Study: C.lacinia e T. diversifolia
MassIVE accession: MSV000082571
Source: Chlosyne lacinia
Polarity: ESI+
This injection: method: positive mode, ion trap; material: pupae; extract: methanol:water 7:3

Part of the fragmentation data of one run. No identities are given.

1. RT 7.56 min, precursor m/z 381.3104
243.158	100
261.192	59
215.197	43
225.189	35
197.142	34
275.210	21
201.175	20
283.250	17
199.223	14
181.122	12
293.205	11
169.099	11
179.192	10
173.224	10
279.226	9
247.177	9
335.094	8
135.131	7
257.213	7
363.301	7
195.238	7
157.134	6
183.087	5
239.179	5
143.158	5

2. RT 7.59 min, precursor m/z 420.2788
361.111	100
378.142	81
317.141	76
402.128	33
379.118	8

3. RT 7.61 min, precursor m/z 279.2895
149.122	100
219.170	63
205.153	48
223.217	8
200.993	6
191.129	6
243.263	6

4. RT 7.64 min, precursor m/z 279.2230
149.122	100
205.120	62
219.125	52
201.130	9
223.228	5

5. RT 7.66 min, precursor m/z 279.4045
149.113	100
205.081	64
219.161	58
201.202	6
221.172	4

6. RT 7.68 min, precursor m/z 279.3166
149.128	100
219.110	55
205.110	47
201.117	12
223.269	5
173.201	4

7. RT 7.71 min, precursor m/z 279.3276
149.138	100
219.115	84
205.125	54
218.800	10
201.104	10
223.219	7
243.117	5

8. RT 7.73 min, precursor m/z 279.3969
219.136	100
149.141	76
205.146	44
201.140	12

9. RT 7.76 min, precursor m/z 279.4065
219.116	100
149.121	74
205.134	26
201.160	8
261.210	7

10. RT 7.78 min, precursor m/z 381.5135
243.179	100
215.211	87
261.173	80
197.170	34
181.155	31
225.158	31
275.153	26
201.126	24
179.193	19
169.185	16
187.221	14
233.174	14
149.170	13
293.214	13
199.134	13
247.161	12
279.193	11
363.204	10
173.135	9
143.179	9
161.205	8
171.134	8
193.097	8
159.143	7
331.264	6
217.158	6
200.129	6
229.023	6

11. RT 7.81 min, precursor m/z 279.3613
149.118	100
219.140	80
205.158	72
204.780	13
261.175	10
201.108	7
223.128	5

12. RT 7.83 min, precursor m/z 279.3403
219.142	100
149.123	91
205.130	57
201.120	17
243.216	7
233.228	6
225.179	5
191.212	4
223.211	4

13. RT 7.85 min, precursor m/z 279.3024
149.111	100
219.171	80
205.117	44
201.122	21
205.230	5
261.113	5
190.992	4

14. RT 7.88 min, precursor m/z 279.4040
149.122	100
205.117	68
219.120	55
173.117	11
215.144	7
223.145	7
261.193	5
201.019	5

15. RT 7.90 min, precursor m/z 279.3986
149.123	100
219.113	86
205.116	40
201.214	15
261.230	13

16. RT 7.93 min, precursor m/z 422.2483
376.188	100
404.149	90
363.130	70
334.157	33
317.095	11
331.306	9
345.124	8
380.164	6
358.151	6
307.117	5

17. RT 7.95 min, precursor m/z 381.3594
243.188	100
261.155	89
215.185	72
225.172	46
275.162	37
197.105	33
201.204	20
181.188	20
179.196	17
161.116	17
233.142	17
187.142	16
363.213	13
293.176	13
217.213	13
163.123	13
203.184	12
199.215	11
173.159	11
169.173	10
165.192	9
159.072	9
247.273	9
157.176	9
371.711	8
229.035	7
184.117	7
191.032	7

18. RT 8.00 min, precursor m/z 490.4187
293.213	100
197.195	43
185.170	14
261.199	7
311.220	5

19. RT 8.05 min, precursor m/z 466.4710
448.162	100
420.183	93
407.156	78
378.185	31
389.119	16
421.196	16
408.169	16
361.133	15
449.145	10
379.155	5

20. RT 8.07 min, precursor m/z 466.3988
420.182	100
448.159	99
407.139	94
378.127	41
361.155	31
389.151	26
408.126	20
449.132	9
421.215	9
402.182	6
317.039	4

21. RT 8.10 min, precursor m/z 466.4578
420.190	100
448.180	96
407.132	84
389.183	26
378.153	25
408.154	24
361.091	22
421.212	17
449.198	12
362.175	8
402.159	7

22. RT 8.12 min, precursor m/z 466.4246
420.172	100
448.158	93
407.152	90
378.177	24
361.141	20
421.196	16
408.185	16
389.132	13
449.233	9
379.149	5
362.171	5

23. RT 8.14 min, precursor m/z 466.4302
448.163	100
407.135	86
420.178	81
378.181	37
408.135	26
389.141	16
361.140	15
421.171	12
449.148	8

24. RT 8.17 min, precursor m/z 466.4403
448.158	100
420.154	93
407.162	81
378.177	21
361.136	21
421.165	19
408.142	17
389.081	12
449.149	9
379.138	5
362.097	4

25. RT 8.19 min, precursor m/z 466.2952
420.148	100
407.152	63
448.162	57
378.178	18
361.150	17
389.130	15
408.055	6
449.185	4

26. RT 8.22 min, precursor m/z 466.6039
420.157	100
448.188	78
407.141	61
378.171	27
421.234	22
408.105	18
361.131	16
449.180	10
389.109	9
379.179	7
390.121	7
362.119	6
408.294	4

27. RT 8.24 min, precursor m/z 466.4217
448.153	100
407.130	77
420.194	72
378.167	32
389.133	22
421.161	14
408.216	13
449.214	11
361.136	10
424.159	7
362.181	6

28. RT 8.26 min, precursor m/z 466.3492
420.189	100
448.127	82
407.111	80
378.117	27
361.180	18
389.120	11
421.099	11
449.184	8
408.059	5
317.107	5

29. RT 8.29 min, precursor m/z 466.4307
420.166	100
448.167	98
407.135	76
361.116	25
378.156	22
389.172	20
408.148	16
421.167	12
449.188	11
402.125	7

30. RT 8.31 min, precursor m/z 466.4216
448.172	100
420.170	96
407.138	85
378.180	27
389.128	17
421.162	13
361.117	12
408.189	10
362.116	8
449.207	7
379.159	4
402.071	4

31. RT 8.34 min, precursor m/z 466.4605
420.159	100
448.178	81
407.135	77
378.157	32
361.157	27
421.141	18
408.143	11
389.135	11
449.164	9
362.084	7
317.180	7

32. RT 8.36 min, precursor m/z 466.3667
420.170	100
448.148	81
407.157	80
378.152	34
421.160	14
361.177	14
389.128	11
449.081	8
450.180	4

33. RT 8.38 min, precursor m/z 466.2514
407.147	100
448.165	93
420.174	88
378.128	29
361.184	26
389.109	10
421.162	8
311.133	6
362.169	5

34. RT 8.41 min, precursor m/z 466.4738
420.140	100
448.169	90
407.122	70
378.116	26
361.128	19
408.136	18
389.115	16
421.193	11
449.135	10
362.121	6

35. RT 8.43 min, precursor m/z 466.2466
420.154	100
448.190	92
407.148	78
378.128	40
361.155	22
389.150	17
408.171	8
425.142	6
317.068	6
345.137	4

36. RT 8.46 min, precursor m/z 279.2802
149.121	100
219.151	56
205.119	54
201.119	7
167.211	4

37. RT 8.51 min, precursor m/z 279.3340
149.074	100
219.127	88
205.168	42
201.185	16
233.185	10
261.189	9
247.148	7
223.148	5
163.179	4
264.242	4
173.187	4
244.304	4

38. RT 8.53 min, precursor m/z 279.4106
219.179	100
149.126	76
205.154	45
201.135	16
235.086	7
191.242	5
237.179	4

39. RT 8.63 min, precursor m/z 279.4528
219.127	100
149.128	85
205.129	54
191.107	7
261.280	5
223.191	4

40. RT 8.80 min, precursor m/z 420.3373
361.125	100
378.135	88
317.122	49
402.146	38
318.104	8
379.126	6

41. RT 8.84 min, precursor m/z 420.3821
378.142	100
317.127	100
361.125	96
402.119	35
379.184	5
318.207	5

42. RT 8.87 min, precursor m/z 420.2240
361.120	100
378.172	81
317.128	78
402.205	31
149.085	4

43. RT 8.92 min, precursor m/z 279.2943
149.146	100
219.126	73
205.088	48
201.201	9
191.029	6
261.291	5
243.272	5
191.225	4

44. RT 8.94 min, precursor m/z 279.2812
149.099	100
219.106	62
205.133	21
201.086	13

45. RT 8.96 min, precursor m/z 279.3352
149.099	100
219.147	81
205.149	32
201.143	21
232.242	9
173.140	5
243.249	4

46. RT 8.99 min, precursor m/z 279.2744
149.133	100
219.124	83
205.174	47
261.191	13
201.158	12
243.154	10
223.201	7
187.055	5

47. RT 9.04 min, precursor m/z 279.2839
149.136	100
219.125	87
205.065	36
261.203	26
165.171	23
223.122	15
243.161	7
205.247	4

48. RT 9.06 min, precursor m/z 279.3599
149.148	100
205.144	44
219.171	41
165.184	34
261.203	26
201.058	11

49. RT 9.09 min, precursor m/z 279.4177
219.155	100
149.113	99
261.216	48
165.211	32
205.137	18
201.138	9

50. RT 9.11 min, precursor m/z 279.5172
219.135	100
149.098	94
205.104	55
165.197	53
261.250	43
201.022	9
223.117	5
153.086	5
215.167	4
161.117	4

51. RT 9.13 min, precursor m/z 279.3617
149.139	100
219.142	61
205.124	58
261.254	46
165.148	23
201.223	10
